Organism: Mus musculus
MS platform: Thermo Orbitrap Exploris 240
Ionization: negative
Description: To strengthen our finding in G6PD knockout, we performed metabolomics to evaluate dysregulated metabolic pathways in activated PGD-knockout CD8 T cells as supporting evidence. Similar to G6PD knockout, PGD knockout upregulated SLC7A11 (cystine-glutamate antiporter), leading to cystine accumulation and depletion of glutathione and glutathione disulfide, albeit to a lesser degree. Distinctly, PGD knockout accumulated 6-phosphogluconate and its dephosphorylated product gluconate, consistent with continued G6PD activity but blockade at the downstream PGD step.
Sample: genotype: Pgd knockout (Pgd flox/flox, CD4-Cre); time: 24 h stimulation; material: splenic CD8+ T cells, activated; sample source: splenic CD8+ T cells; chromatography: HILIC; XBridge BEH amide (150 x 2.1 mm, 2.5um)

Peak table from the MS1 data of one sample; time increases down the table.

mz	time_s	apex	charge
132.930	235	2.1e5	-
216.830	235	1.3e5	-
219.864	235	1.1e5	-
221.862	235	1.0e5	-
228.830	235	5.1e4	-
167.020	235	4.8e4	-
520.107	235	4.3e4	1
312.731	235	4.0e4	-
146.025	235	4.0e4	-
146.926	235	3.7e4	-
203.869	235	3.6e4	-
223.798	236	7.1e5	-
221.801	236	4.7e5	-
112.986	236	4.6e5	-
214.833	236	4.3e5	-
225.796	236	3.7e5	-
212.835	236	3.7e5	-
185.155	236	3.7e5	1
352.040	236	3.5e5	2
269.212	236	2.8e5	1
297.244	236	2.6e5	1
179.035	236	1.6e5	-
244.138	236	1.4e5	-
391.049	236	1.4e5	-
155.874	236	9.7e4	-
146.909	236	9.6e4	-
178.047	236	6.9e4	-
227.794	236	6.8e4	-
235.182	236	6.1e4	-
230.828	236	6.1e4	-
166.016	236	5.9e4	-
172.044	236	5.7e4	-
357.100	236	4.0e4	-
183.139	236	3.9e4	-
162.056	236	3.5e4	-
246.805	236	3.5e4	-
271.228	237	6.7e5	-
122.033	237	5.9e5	-
255.114	237	4.8e5	1
277.007	237	4.8e5	1
